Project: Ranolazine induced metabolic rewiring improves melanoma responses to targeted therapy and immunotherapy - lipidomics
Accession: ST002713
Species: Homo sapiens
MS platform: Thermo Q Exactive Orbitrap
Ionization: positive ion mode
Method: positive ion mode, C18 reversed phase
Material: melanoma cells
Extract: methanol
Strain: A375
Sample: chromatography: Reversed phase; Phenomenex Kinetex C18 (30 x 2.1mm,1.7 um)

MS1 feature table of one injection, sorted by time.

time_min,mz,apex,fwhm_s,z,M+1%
2.82,183.640,1.4e5,7,-,-
2.84,757.622,3.6e5,4,-,-
2.84,190.144,3.6e5,10,-,-
2.84,848.617,3.4e5,11,1,48
2.84,826.641,2.4e5,7,-,-
2.84,190.394,1.5e5,9,-,-
2.84,184.070,1.2e5,24,-,-
2.86,783.637,2.9e5,9,-,-
2.86,364.261,2.4e5,12,-,-
2.86,910.632,1.3e5,9,-,-
2.86,662.512,1.3e5,7,-,-
2.88,578.521,3.2e5,6,-,-
2.88,745.624,2.7e5,10,-,-
2.88,710.593,1.9e5,7,-,-
2.88,927.712,1.7e5,14,-,-
2.88,609.525,1.5e5,11,-,-
2.88,583.510,1.5e5,7,-,-
2.88,941.728,1.5e5,14,-,-
2.88,390.276,1.3e5,6,-,-
2.88,185.077,1.0e5,20,-,-
2.90,688.526,3.0e5,5,-,-
2.90,1489.099,2.3e5,7,-,-
2.90,912.646,2.3e5,9,-,-
2.90,920.684,1.9e5,6,-,-
2.90,928.719,1.6e5,9,-,-
2.90,217.107,1.5e5,66,-,-
2.90,861.702,1.1e5,10,-,-
2.92,714.543,3.6e5,6,-,-
2.92,1132.769,3.6e5,5,1,58
2.92,918.686,3.0e5,5,-,-
2.92,856.654,1.8e5,11,-,-
2.92,816.552,1.7e5,14,1,58
2.92,227.201,1.2e5,153,-,-
2.94,888.644,3.6e5,11,1,63
2.94,893.728,2.9e5,7,-,-
2.94,1337.864,2.7e5,4,-,-
2.94,1464.132,2.3e5,4,-,-
2.94,1487.116,2.3e5,10,-,-
2.94,591.535,1.9e5,7,-,-
2.96,896.681,3.7e5,10,1,49
2.96,735.608,3.2e5,6,-,-
2.96,874.654,2.0e5,6,-,-
2.96,919.745,1.9e5,10,-,-
2.96,802.574,1.8e5,10,-,-
2.96,1470.081,1.6e5,9,1,96
2.96,387.289,1.1e5,7,-,-
2.98,611.185,2.9e5,4,-,-
2.98,853.652,2.8e5,6,-,-
2.98,1498.111,2.7e5,9,1,78
2.98,914.662,2.5e5,11,1,78
2.98,625.643,2.0e5,9,-,-
2.98,922.698,2.0e5,6,-,-
2.98,559.516,2.0e5,7,-,-
2.98,1175.812,1.7e5,6,-,-
3.00,782.648,3.0e5,8,-,-
3.00,834.664,2.6e5,12,-,-
3.00,558.509,2.3e5,6,-,-
3.03,825.687,3.8e5,4,-,-
3.03,1122.786,2.7e5,5,-,-
3.03,994.716,2.5e5,9,-,-
3.03,798.633,2.4e5,9,-,-
3.03,366.140,1.5e5,11,-,-
3.03,878.667,1.5e5,5,-,-
3.05,684.557,3.0e5,8,-,-
3.05,311.258,2.3e5,14,-,-
3.07,835.667,3.8e5,10,-,-
3.07,684.204,3.1e5,5,-,-
3.07,848.651,3.0e5,8,-,-
3.07,685.205,2.6e5,5,-,-
3.07,638.657,1.8e5,11,-,-
3.07,1177.828,1.8e5,6,-,-
3.09,986.750,3.8e5,6,-,-
3.09,756.589,3.0e5,6,-,-
3.09,282.279,2.4e5,16,-,-
3.09,599.544,1.8e5,5,-,-
3.09,310.310,1.3e5,8,-,-
3.11,624.557,3.4e5,8,-,-
3.11,869.683,3.0e5,5,-,-
3.11,569.514,3.0e5,5,-,-
3.11,624.237,1.3e5,19,-,-
3.11,285.242,1.2e5,15,-,-
3.11,274.165,1.0e5,27,-,-
3.13,996.732,3.2e5,6,-,-
3.13,894.694,2.9e5,9,1,51
3.13,1001.769,2.2e5,5,-,-
3.13,595.530,2.1e5,5,-,-
3.13,830.671,1.7e5,14,-,-
3.15,824.698,3.3e5,5,-,-
3.15,988.766,2.9e5,6,1,80
3.15,602.588,2.8e5,4,-,-
3.15,1440.992,2.8e5,6,-,-
3.15,837.681,2.6e5,8,-,-
3.15,704.666,2.1e5,5,-,-
3.15,361.274,2.0e5,21,-,-
3.15,759.609,2.0e5,9,-,-
3.15,337.274,1.9e5,14,-,-
3.15,600.557,1.8e5,6,-,-
3.15,876.684,1.8e5,6,-,-
3.17,878.700,2.8e5,5,-,-
3.17,616.604,2.6e5,5,-,-
3.17,1467.007,2.3e5,5,1,99
3.17,629.552,8.4e4,10,-,-
3.19,1425.978,2.7e5,6,1,76
3.19,681.603,2.4e5,5,-,-
3.19,896.711,2.2e5,6,-,-
3.19,547.473,2.2e5,8,-,-
3.21,826.714,3.4e5,6,-,-
3.21,1392.995,2.2e5,8,1,49
3.21,760.619,2.2e5,8,-,-
3.21,1401.980,1.8e5,5,-,-
3.21,1002.779,1.7e5,9,-,-
3.21,587.506,1.3e5,5,-,-
3.21,561.489,9.5e4,5,-,-
3.21,181.086,7.9e4,21,-,-
3.24,606.618,2.9e5,5,-,-
3.24,523.473,2.3e5,6,-,-
3.24,674.646,2.0e5,5,-,-
3.24,843.728,1.6e5,10,-,-
3.24,831.705,1.6e5,5,-,-
3.24,625.520,1.2e5,5,-,-
3.26,662.645,3.1e5,5,-,-
3.26,872.710,3.0e5,8,1,58
3.26,840.731,1.5e5,6,-,-
3.28,589.520,3.7e5,9,1,42
3.28,1379.994,2.1e5,6,1,61
3.28,706.746,8.5e4,5,-,-
3.28,225.149,7.9e4,25,-,-
3.28,139.123,7.6e4,14,-,-
3.28,207.138,6.8e4,14,-,-
3.30,676.661,3.3e5,4,-,-
3.30,237.185,9.3e4,16,-,-
3.30,209.154,8.3e4,32,-,-
3.30,288.254,8.2e4,19,-,-
3.30,339.181,6.5e4,16,-,-
3.32,1458.040,3.6e5,6,1,106
3.32,1463.069,2.5e5,8,1,77
3.32,664.661,2.3e5,5,-,-
3.32,699.596,2.1e5,4,-,-
3.32,646.650,1.6e5,5,-,-
3.32,201.112,7.3e4,14,-,-
3.32,278.160,7.2e4,16,-,-
3.32,131.118,7.0e4,16,-,-
3.34,269.227,1.4e5,10,-,-
3.34,327.181,7.0e4,18,-,-
3.37,636.665,1.4e5,7,-,-
3.37,678.677,1.1e5,5,-,-
3.37,299.259,5.7e4,9,-,-
3.39,242.139,5.2e4,7,-,-
3.39,355.175,4.3e4,7,-,-
3.41,229.144,9.3e4,22,-,-
3.41,288.181,5.4e4,7,-,-
3.41,271.191,5.1e4,5,-,-
3.41,229.107,5.1e4,5,-,-
3.41,262.165,4.5e4,8,-,-
3.43,914.724,9.6e4,7,-,-
3.43,287.149,5.8e4,9,-,-
3.43,221.154,5.1e4,7,-,-
3.43,295.154,5.0e4,8,-,-
3.43,281.248,4.5e4,8,-,-
3.43,151.148,4.2e4,5,-,-
3.45,840.708,2.1e5,6,1,57
3.45,940.740,2.0e5,7,-,-
3.45,234.134,3.9e4,5,-,-
3.47,766.692,1.8e5,5,-,-
3.47,817.711,1.6e5,5,-,-
3.47,854.724,1.4e5,5,-,-
3.50,1044.801,2.8e5,5,-,-
3.50,197.081,1.8e5,5,-,-
3.50,301.165,1.0e5,21,-,-
3.50,260.149,8.2e4,16,-,-
3.50,377.197,7.5e4,12,-,-
3.50,309.170,7.1e4,14,-,-
3.52,982.785,3.5e5,5,1,83
3.52,348.202,1.3e5,97,-,-
3.52,243.123,9.9e4,23,-,-
3.54,573.488,2.7e5,6,-,-
3.54,418.259,2.2e5,102,-,-
3.54,623.503,2.1e5,6,-,-
3.54,547.472,2.0e5,6,-,-
3.54,359.206,1.9e5,101,-,-
3.54,478.389,1.7e5,31,-,-
3.54,521.457,1.4e5,6,-,-
3.54,649.519,1.2e5,5,-,-
3.54,597.488,1.1e5,6,-,-
3.54,151.112,1.0e5,24,-,-
3.56,221.222,3.3e5,19,-,-
3.56,599.504,3.2e5,9,-,-
3.56,141.139,3.0e5,103,-,-
3.56,929.754,2.9e5,6,1,81
3.56,1039.844,2.8e5,5,-,-
3.56,196.134,2.5e5,98,-,-
3.56,702.621,2.4e5,6,-,-
3.56,171.102,2.4e5,110,-,-
3.56,267.159,2.1e5,100,-,-
3.56,251.164,2.0e5,97,-,-
3.56,446.311,1.9e5,18,-,-
3.56,255.159,1.6e5,113,-,-
3.56,388.269,1.5e5,18,-,-
3.56,165.091,1.3e5,106,-,-
3.56,213.149,1.2e5,33,-,-
